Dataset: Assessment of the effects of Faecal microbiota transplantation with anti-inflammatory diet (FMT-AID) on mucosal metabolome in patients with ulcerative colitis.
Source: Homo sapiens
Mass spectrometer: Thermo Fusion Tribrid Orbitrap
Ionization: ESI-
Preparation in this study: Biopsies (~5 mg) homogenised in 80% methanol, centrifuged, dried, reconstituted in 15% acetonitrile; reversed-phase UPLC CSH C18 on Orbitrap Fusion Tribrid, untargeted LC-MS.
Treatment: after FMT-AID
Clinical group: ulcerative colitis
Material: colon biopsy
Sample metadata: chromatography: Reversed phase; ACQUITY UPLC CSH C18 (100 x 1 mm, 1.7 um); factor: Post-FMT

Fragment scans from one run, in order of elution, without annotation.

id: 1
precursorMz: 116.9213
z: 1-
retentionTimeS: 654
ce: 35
Mz: [73.0289, 99.9252, 100.9254]
int: [20, 1000, 146]

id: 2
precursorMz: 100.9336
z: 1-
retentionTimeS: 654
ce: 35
Mz: [52.6907, 54.7431, 56.8064, 57.2249, 67.5935, 68.9846, 71.4256, 81.7052, 89.1192, 95.3926, 100.9331]
int: [633, 583, 550, 711, 725, 585, 615, 706, 593, 603, 1000]

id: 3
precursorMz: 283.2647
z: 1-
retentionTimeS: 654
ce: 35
Mz: [183.0114, 283.2631]
int: [14, 1000]

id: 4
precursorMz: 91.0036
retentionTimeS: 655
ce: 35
Mz: [55.9488, 64.2342, 64.4476, 64.6755]
int: [1000, 894, 880, 884]

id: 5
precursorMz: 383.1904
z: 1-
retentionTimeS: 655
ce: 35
Mz: [83.9302, 84.9382, 99.9252, 100.9330, 116.9278, 253.2529, 321.1873, 325.1833, 337.3474, 339.1984, 355.3201, 365.1765, 383.1879]
int: [14, 157, 92, 182, 662, 9, 33, 25, 16, 79, 19, 14, 1000]

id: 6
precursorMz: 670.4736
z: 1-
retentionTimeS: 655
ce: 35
Mz: [100.9331, 115.9201, 130.9435]
int: [1000, 18, 559]

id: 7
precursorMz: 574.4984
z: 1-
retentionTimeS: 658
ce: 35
Mz: [55.0216, 67.8988, 78.9584, 89.1250, 123.0178, 152.9946, 157.1396, 196.0378, 248.8555, 314.9646, 414.2300, 516.8424, 574.4950]
int: [17, 15, 20, 17, 17, 21, 18, 20, 21, 17, 17, 16, 1000]

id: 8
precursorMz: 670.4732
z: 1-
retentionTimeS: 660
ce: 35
Mz: [100.9331, 115.9202, 130.9435]
int: [1000, 19, 586]

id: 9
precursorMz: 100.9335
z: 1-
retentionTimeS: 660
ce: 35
Mz: [52.2251, 55.7717, 56.2798, 65.7654, 65.8127, 67.7825, 76.7431]
int: [873, 827, 731, 761, 664, 782, 1000]

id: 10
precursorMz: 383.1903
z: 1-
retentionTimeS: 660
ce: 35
Mz: [83.9302, 84.9382, 99.9253, 100.9331, 116.9279, 253.2526, 297.2422, 321.1877, 325.1829, 337.3462, 339.1985, 355.3204, 365.1771, 383.1880]
int: [11, 136, 95, 163, 641, 12, 7, 32, 34, 20, 59, 13, 12, 1000]

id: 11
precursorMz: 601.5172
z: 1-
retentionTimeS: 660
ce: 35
Mz: [61.9879]
int: [1000]

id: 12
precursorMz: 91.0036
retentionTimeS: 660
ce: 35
Mz: [52.6006, 57.2100, 58.5036, 62.9901, 66.7496, 83.7251]
int: [859, 699, 820, 723, 870, 1000]

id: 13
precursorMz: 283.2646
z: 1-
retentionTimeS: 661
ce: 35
Mz: [183.0113, 283.2631]
int: [38, 1000]

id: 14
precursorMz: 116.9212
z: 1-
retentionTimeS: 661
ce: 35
Mz: [73.0289, 99.9252, 100.9254, 116.9208]
int: [18, 1000, 141, 127]

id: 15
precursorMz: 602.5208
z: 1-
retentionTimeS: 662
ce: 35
Mz: [61.9879, 62.9849, 152.9948]
int: [1000, 15, 23]

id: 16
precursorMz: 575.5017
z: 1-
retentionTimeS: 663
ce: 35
Mz: [73.9870, 86.0168, 104.1401, 197.9479, 250.8602, 283.0804, 284.1833, 367.0793, 456.2391, 539.5223, 563.0374, 566.0504, 575.5015]
int: [42, 44, 41, 45, 47, 45, 51, 52, 48, 67, 62, 51, 1000]

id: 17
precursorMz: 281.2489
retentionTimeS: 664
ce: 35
Mz: [96.9594, 281.2474]
int: [7, 1000]

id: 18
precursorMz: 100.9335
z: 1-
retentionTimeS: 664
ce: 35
Mz: [60.0273, 72.0168, 91.3896, 100.9329]
int: [571, 617, 573, 1000]

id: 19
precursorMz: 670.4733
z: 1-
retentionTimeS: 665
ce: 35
Mz: [100.9331, 115.9201, 130.9435]
int: [1000, 18, 563]

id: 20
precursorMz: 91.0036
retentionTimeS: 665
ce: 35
Mz: [57.8703, 61.6124, 71.9810, 72.8247, 76.3775, 79.1337, 84.2347]
int: [934, 908, 972, 897, 934, 985, 1000]

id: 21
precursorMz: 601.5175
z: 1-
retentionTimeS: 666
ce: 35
Mz: [61.9879, 173.4619, 173.4714]
int: [1000, 13, 30]

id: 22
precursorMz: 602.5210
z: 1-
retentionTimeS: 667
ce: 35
Mz: [61.9879, 62.9849, 78.9584]
int: [1000, 14, 11]

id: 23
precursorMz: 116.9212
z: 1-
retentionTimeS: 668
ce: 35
Mz: [73.0289, 99.9252, 100.9254, 116.9208]
int: [13, 1000, 159, 131]

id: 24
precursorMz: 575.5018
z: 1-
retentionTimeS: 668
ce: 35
Mz: [63.9438, 74.0694, 83.0375, 97.0120, 111.8967, 214.9910, 234.9159, 281.9124, 376.6675, 461.4043, 475.1938, 575.5020]
int: [39, 36, 37, 41, 42, 41, 44, 46, 42, 39, 41, 1000]

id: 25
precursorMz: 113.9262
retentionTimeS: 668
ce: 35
Mz: [60.4762, 62.8665, 63.7968, 68.7495, 97.9308, 113.9256]
int: [81, 73, 80, 85, 1000, 923]

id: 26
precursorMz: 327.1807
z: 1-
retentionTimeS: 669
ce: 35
Mz: [179.0708, 183.0111, 184.0140, 185.0071, 185.0164, 186.0151, 199.0228, 281.2475, 299.2578, 327.1800]
int: [16, 52, 44, 279, 40, 24, 10, 1000, 46, 612]

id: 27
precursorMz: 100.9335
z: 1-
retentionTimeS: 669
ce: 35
Mz: [55.3480, 59.6038, 60.4649, 64.5718, 70.3069, 71.0060, 71.1246, 81.2850, 100.9328]
int: [505, 438, 499, 438, 557, 404, 431, 473, 1000]

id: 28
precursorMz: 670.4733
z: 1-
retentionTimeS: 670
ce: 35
Mz: [100.9331, 115.9201, 130.9435]
int: [1000, 18, 572]

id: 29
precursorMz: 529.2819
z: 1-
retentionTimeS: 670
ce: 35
Mz: [78.9585, 140.0111, 152.9950, 196.0370, 214.0475, 288.2765, 325.1825, 331.2630, 332.2663, 449.3077, 461.2850]
int: [31, 27, 11, 17, 49, 27, 30, 239, 1000, 13, 10]

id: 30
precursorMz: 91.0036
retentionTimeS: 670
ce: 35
Mz: [72.0631]
int: [1000]

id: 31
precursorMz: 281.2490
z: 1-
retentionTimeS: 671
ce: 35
Mz: [96.9595, 281.2474]
int: [6, 1000]

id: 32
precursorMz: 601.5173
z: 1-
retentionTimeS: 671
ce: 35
Mz: [61.9879, 173.4698]
int: [1000, 53]

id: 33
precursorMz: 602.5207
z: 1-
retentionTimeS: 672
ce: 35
Mz: [61.9879, 62.9849, 89.0422]
int: [1000, 17, 12]

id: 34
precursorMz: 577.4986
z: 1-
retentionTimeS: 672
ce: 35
Mz: [53.0200, 59.0870, 89.9134, 101.0600, 108.1362, 281.2473, 466.5430, 485.7066, 509.2863, 577.4944]
int: [117, 136, 117, 136, 132, 388, 134, 133, 218, 1000]

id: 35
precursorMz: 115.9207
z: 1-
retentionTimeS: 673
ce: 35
Mz: [83.9303, 99.9252, 115.9201]
int: [32, 1000, 911]

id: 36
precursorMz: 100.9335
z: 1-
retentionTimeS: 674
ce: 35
Mz: [67.0889, 69.0344, 82.1078, 86.0004, 100.9330]
int: [637, 688, 730, 598, 1000]

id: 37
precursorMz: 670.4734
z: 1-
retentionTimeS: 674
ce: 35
Mz: [100.9331, 115.9201, 130.9435]
int: [1000, 18, 563]

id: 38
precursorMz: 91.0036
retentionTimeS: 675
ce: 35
Mz: [54.7507, 55.0443, 55.3016, 56.4579, 59.2044, 72.4551]
int: [926, 1000, 930, 933, 972, 888]

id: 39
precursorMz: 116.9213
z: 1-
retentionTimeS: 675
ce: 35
Mz: [73.0289, 99.9252, 100.9253, 116.9208]
int: [12, 1000, 146, 118]

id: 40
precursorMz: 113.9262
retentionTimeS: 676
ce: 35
Mz: [51.0839, 53.7254, 76.3788, 97.9307, 109.2082, 113.9257]
int: [118, 101, 123, 985, 115, 1000]

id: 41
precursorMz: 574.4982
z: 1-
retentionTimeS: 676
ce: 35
Mz: [78.9583, 105.0243, 152.9952, 197.1196, 280.2639, 281.2477, 297.0366, 344.7343, 381.8745, 538.5189, 574.4951]
int: [20, 21, 28, 21, 23, 74, 25, 20, 24, 34, 1000]

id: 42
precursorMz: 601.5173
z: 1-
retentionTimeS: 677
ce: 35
Mz: [61.9879]
int: [1000]

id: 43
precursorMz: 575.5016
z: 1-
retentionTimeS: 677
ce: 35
Mz: [61.8917, 74.0483, 77.0895, 122.0617, 295.2772, 310.0125, 539.5175, 575.5018]
int: [54, 61, 56, 56, 59, 52, 67, 1000]

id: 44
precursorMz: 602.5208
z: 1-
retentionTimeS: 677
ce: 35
Mz: [61.9879]
int: [1000]

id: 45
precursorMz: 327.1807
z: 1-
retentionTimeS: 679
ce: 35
Mz: [51.0783, 54.9803, 81.9067, 84.9478, 102.9482, 124.8746, 136.0780, 171.9999, 179.0706, 183.0111, 184.0137, 185.0071, 185.0163, 186.0151, 199.0056, 199.0228, 199.0334, 259.0266, 281.2475, 299.2579, 309.3705, 327.1803]
int: [11, 11, 14, 12, 24, 11, 10, 24, 25, 99, 93, 465, 73, 29, 14, 34, 14, 19, 259, 99, 13, 1000]

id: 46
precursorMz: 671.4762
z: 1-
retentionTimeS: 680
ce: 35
Mz: [100.9331, 101.9332, 115.9200, 130.9435, 131.9434]
int: [1000, 281, 15, 510, 142]

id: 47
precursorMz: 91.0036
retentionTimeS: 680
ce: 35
Mz: [52.7813, 53.1956, 53.3480, 53.5879, 55.1063, 60.9823, 61.6472, 67.5544, 72.6463]
int: [761, 919, 813, 927, 818, 808, 1000, 998, 853]

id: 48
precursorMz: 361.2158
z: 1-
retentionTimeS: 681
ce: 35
Mz: [99.9357, 112.8773, 165.0298, 220.0222, 270.7170, 305.2106, 306.3045]
int: [988, 908, 944, 942, 924, 886, 1000]

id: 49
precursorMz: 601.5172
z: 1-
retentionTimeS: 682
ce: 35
Mz: [61.9879, 342.2998, 343.3036, 555.5138]
int: [1000, 10, 11, 15]

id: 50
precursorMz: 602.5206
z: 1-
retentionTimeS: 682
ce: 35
Mz: [52.9641, 61.9879, 100.9327, 152.9948, 203.1166, 290.7045, 528.0782]
int: [11, 1000, 16, 14, 10, 11, 12]

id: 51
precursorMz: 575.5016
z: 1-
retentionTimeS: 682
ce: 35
Mz: [94.1197, 344.9020, 575.5051]
int: [88, 74, 1000]

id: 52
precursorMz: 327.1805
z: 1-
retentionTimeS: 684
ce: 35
Mz: [84.9383, 96.9597, 102.9481, 116.9278, 146.9381, 167.1240, 171.9991, 179.0706, 183.0113, 184.0145, 185.0071, 185.0160, 186.0148, 190.9278, 199.0228, 253.2529, 281.2477, 283.1349, 297.2431, 299.1398, 299.2580, 327.1799]
int: [20, 13, 23, 95, 19, 15, 27, 31, 92, 105, 468, 94, 38, 15, 19, 14, 179, 15, 14, 16, 829, 1000]

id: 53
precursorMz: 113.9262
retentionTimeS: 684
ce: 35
Mz: [52.9676, 68.7462, 80.4332, 97.9307, 113.9256]
int: [113, 96, 109, 1000, 741]

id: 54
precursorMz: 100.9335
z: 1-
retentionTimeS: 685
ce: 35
Mz: [51.0019, 71.0599, 73.1071, 75.9071, 76.9693, 100.9325]
int: [1000, 740, 679, 624, 717, 748]

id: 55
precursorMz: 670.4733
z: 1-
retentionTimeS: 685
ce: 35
Mz: [100.9331, 115.9201, 130.9435]
int: [1000, 18, 557]

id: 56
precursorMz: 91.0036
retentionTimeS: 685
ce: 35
Mz: [64.1387, 69.4117, 69.6777, 74.2289, 87.7702]
int: [1000, 949, 886, 949, 834]

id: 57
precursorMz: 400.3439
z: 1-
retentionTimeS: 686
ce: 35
Mz: [81.0218, 124.9315, 155.1766, 260.2101, 332.2661, 351.7356]
int: [970, 1000, 858, 844, 912, 847]

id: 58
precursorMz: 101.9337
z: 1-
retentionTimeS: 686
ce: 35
Mz: [50.6116, 61.7896, 81.4832, 85.5434, 89.1160, 89.8687, 96.6188, 97.6861]
int: [850, 834, 899, 1000, 853, 889, 930, 960]

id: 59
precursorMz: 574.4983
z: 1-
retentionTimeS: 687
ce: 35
Mz: [66.9787, 66.9866, 78.9584, 119.9743, 152.9949, 178.9087, 196.9265, 351.9154, 436.2816, 438.2876, 457.7403, 528.1766, 530.3037, 538.5154, 574.4951]
int: [32, 38, 62, 34, 65, 38, 42, 34, 40, 41, 34, 41, 43, 47, 1000]

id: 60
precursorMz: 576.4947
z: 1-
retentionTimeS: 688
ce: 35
Mz: [52.9459, 78.9583, 80.0933, 116.9279, 134.0602, 141.9223, 148.8143, 148.8237, 148.8330, 152.9951, 215.9482, 235.2946, 311.2943, 317.8441, 325.3978, 508.3375, 511.8036, 516.3427, 576.4957]
int: [87, 188, 115, 1000, 108, 107, 115, 100, 138, 183, 103, 113, 148, 103, 117, 167, 110, 428, 843]

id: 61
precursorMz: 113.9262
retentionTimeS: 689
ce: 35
Mz: [87.9077, 97.9308, 106.9598, 113.9256]
int: [113, 1000, 114, 838]

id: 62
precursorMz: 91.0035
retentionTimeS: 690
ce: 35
Mz: [51.0465, 52.6633, 59.6933, 77.0154, 84.1469]
int: [900, 795, 975, 861, 1000]

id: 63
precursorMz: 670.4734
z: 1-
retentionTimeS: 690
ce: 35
Mz: [100.9331, 115.9201, 130.9435]
int: [1000, 16, 539]
